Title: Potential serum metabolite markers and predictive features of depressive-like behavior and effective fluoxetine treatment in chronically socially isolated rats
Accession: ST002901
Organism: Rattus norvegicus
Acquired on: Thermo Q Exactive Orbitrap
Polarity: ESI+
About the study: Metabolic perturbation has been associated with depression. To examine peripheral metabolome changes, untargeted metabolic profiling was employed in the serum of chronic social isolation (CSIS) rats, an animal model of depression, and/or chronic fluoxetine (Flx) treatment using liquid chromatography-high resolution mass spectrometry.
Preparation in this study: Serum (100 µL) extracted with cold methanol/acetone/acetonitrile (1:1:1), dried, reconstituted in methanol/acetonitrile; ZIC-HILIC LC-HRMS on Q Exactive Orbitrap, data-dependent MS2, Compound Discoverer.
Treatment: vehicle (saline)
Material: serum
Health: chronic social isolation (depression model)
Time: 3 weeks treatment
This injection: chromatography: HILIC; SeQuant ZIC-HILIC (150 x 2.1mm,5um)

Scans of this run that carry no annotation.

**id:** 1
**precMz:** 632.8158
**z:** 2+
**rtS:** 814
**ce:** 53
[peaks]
112.0758 (23)
129.1027 (35)
130.0861 (23)
155.7532 (21)
177.7767 (20)
266.8325 (23)
302.5683 (22)
554.5425 (21)
576.5612 (20)
632.8194 (100)
//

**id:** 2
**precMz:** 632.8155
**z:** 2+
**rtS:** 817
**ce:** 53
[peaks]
129.1020 (94)
130.0865 (100)
140.5507 (74)
155.9418 (51)
186.9799 (57)
249.3274 (54)
477.7356 (57)
477.8077 (59)
1146.5481 (72)
//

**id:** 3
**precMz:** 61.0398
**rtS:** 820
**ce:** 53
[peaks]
51.0320 (1)
53.2847 (1)
61.0400 (100)
//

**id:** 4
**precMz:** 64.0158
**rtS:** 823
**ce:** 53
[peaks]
50.2016 (95)
50.9978 (78)
53.2323 (87)
55.8930 (80)
56.0199 (81)
58.3930 (84)
59.2791 (96)
60.4418 (82)
60.9444 (91)
64.0188 (100)
//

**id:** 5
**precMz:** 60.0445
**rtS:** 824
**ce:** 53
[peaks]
60.0561 (100)
60.0812 (14)
//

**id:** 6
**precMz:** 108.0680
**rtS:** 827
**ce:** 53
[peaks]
52.5978 (88)
52.6532 (100)
57.4246 (96)
63.9687 (87)
75.2976 (100)
//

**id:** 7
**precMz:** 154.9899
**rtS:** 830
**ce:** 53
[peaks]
91.9466 (43)
91.9517 (100)
114.0922 (45)
//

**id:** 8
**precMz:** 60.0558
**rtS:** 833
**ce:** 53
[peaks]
60.0449 (18)
60.0561 (100)
60.0812 (25)
//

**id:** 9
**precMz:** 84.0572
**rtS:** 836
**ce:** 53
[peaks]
55.8059 (17)
56.0499 (100)
//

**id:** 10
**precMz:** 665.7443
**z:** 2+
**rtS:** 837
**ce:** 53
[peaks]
91.9470 (14)
91.9523 (31)
104.1072 (97)
221.0193 (100)
280.0931 (28)
537.2009 (69)
794.3041 (64)
814.3254 (14)
836.2729 (15)
1189.9370 (16)
//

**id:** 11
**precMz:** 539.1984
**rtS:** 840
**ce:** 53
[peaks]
60.0813 (29)
71.0732 (27)
72.0765 (20)
86.0967 (40)
104.1074 (44)
177.1890 (13)
184.9940 (13)
221.0198 (26)
535.3135 (13)
539.1988 (100)
//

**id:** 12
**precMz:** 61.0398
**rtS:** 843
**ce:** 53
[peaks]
61.0401 (100)
61.0847 (2)
//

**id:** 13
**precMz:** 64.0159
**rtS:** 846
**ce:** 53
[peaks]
57.8955 (85)
64.0186 (100)
//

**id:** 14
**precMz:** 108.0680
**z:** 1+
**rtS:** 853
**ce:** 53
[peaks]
52.3978 (93)
64.4901 (85)
70.8042 (87)
85.1916 (100)
89.4174 (92)
//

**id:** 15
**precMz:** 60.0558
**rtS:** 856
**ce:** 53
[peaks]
60.0561 (100)
60.0812 (13)
//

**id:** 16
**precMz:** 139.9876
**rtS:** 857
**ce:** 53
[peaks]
62.5212 (65)
69.4528 (64)
73.1227 (81)
79.1360 (61)
85.0546 (66)
92.2124 (66)
98.9843 (100)
//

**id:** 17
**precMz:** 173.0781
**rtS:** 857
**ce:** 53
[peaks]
81.0534 (38)
86.0968 (100)
132.1029 (46)
173.0798 (47)
//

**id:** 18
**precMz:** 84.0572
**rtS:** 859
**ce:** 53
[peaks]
50.6108 (14)
52.5471 (14)
56.0500 (100)
56.1285 (22)
61.8188 (17)
64.4151 (18)
77.1719 (18)
77.7318 (21)
//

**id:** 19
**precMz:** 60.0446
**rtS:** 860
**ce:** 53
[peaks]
60.0561 (100)
60.0812 (14)
//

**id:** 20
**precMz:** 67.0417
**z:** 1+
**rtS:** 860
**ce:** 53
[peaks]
62.2116 (100)
//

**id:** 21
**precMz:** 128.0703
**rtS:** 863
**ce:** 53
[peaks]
51.9784 (19)
55.0547 (40)
82.0654 (100)
91.9511 (52)
128.0712 (70)
//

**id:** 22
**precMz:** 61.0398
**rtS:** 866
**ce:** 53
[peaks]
56.9271 (1)
61.0401 (100)
//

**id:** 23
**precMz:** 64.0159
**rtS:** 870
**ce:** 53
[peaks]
56.3966 (44)
59.7279 (47)
61.4459 (46)
64.0185 (100)
//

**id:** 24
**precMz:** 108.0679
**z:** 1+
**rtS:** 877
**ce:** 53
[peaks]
55.2821 (70)
60.3453 (79)
62.8168 (71)
96.0556 (100)
//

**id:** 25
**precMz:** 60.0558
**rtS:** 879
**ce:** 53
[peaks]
60.0561 (100)
60.0812 (15)
//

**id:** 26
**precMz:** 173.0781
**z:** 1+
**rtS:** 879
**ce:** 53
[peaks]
86.0290 (21)
86.0968 (100)
91.9511 (24)
103.0680 (23)
173.0790 (32)
//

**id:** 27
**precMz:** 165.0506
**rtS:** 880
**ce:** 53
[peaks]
70.9788 (84)
91.9485 (90)
99.0146 (89)
124.0401 (100)
//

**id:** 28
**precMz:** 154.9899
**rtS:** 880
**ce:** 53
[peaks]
72.9374 (100)
82.1061 (68)
84.0613 (79)
89.9390 (68)
//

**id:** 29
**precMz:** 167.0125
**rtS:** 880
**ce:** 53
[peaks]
55.0643 (38)
125.9035 (51)
126.0193 (100)
154.0161 (45)
//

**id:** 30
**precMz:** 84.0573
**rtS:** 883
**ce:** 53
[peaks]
51.1620 (22)
56.0499 (100)
56.1884 (23)
56.7457 (24)
//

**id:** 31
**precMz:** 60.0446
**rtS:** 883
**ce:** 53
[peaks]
60.0448 (13)
60.0561 (100)
60.0812 (15)
//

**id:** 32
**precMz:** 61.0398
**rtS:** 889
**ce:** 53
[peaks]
61.0401 (100)
61.0846 (2)
//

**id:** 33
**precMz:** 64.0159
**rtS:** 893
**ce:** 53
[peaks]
64.0185 (100)
//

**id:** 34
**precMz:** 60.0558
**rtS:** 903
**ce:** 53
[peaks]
60.0448 (14)
60.0561 (100)
60.0812 (16)
//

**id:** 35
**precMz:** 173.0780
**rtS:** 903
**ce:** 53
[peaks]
61.3548 (19)
84.7632 (24)
86.0967 (100)
89.2991 (20)
93.4117 (21)
158.3426 (26)
//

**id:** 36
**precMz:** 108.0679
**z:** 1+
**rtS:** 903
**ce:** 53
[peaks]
51.0068 (72)
51.8918 (66)
52.0680 (72)
73.2402 (86)
76.0053 (85)
80.5555 (100)
//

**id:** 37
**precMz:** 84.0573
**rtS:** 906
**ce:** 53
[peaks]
53.0358 (20)
56.0499 (100)
//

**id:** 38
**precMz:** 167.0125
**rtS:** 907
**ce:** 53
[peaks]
55.3668 (36)
59.2496 (34)
66.6118 (37)
85.7817 (45)
108.6979 (50)
126.0192 (100)
//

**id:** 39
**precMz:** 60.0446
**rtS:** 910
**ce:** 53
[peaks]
60.0561 (100)
60.0812 (14)
//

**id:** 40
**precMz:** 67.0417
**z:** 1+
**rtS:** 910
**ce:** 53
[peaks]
51.4448 (100)
64.1212 (100)
64.8235 (80)
//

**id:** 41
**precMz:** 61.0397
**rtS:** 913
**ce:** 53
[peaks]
53.1205 (1)
58.6226 (1)
61.0401 (100)
//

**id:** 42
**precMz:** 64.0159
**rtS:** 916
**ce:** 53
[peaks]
53.6302 (69)
58.6865 (78)
64.0185 (100)
//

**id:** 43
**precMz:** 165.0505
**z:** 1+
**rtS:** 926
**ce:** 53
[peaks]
101.0259 (60)
119.0193 (100)
128.0621 (57)
142.0352 (58)
//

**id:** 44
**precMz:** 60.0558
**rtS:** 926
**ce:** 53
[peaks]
60.0448 (13)
60.0561 (100)
60.0812 (17)
//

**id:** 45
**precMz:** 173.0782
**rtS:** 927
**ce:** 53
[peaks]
69.0704 (27)
86.0965 (100)
91.9536 (22)
166.1965 (28)
173.0790 (30)
//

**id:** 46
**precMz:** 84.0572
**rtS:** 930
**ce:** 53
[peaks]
54.3414 (16)
56.0500 (100)
57.1566 (16)
60.1654 (18)
61.7966 (17)
77.3714 (18)
//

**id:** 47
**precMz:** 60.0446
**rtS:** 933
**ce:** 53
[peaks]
60.0561 (100)
60.0812 (14)
//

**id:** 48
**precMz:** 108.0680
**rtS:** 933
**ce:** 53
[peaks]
63.6925 (92)
67.3005 (89)
67.4032 (93)
69.4885 (100)
88.0216 (91)
89.9745 (96)
//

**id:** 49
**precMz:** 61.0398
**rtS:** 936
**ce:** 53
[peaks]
57.3982 (1)
61.0401 (100)
//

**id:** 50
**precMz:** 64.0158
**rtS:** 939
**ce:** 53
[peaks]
64.0186 (100)
//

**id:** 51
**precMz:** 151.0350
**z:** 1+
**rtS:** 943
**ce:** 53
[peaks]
64.5840 (87)
72.7107 (97)
72.7449 (89)
74.2761 (86)
91.9492 (89)
97.3881 (95)
112.9338 (100)
115.1182 (86)
//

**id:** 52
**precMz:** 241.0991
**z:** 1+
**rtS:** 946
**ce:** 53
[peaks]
92.1066 (13)
127.0125 (100)
128.0160 (95)
193.8609 (12)
241.1006 (31)
//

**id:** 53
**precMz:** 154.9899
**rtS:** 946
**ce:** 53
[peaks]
72.9371 (100)
127.9117 (71)
132.8348 (80)
//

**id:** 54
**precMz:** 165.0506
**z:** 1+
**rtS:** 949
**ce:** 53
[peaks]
61.0700 (71)
72.0002 (81)
125.0159 (100)
//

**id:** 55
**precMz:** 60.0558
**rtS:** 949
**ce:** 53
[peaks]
60.0449 (13)
60.0561 (100)
60.0812 (16)
//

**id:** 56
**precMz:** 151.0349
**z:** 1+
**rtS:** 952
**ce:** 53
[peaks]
54.9699 (66)
115.0550 (89)
140.1194 (100)
143.1429 (86)
//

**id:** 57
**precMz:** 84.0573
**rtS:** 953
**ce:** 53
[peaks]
56.0499 (100)
61.9184 (17)
76.0098 (24)
//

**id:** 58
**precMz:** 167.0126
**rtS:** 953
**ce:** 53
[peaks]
59.1300 (42)
60.2733 (41)
67.5299 (45)
90.0421 (59)
126.0193 (100)
//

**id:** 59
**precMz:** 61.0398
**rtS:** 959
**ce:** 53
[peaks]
61.0401 (100)
61.0845 (2)
//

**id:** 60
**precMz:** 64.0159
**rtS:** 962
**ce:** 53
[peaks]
51.1676 (46)
51.8786 (58)
53.6890 (53)
62.0002 (54)
64.0185 (100)
//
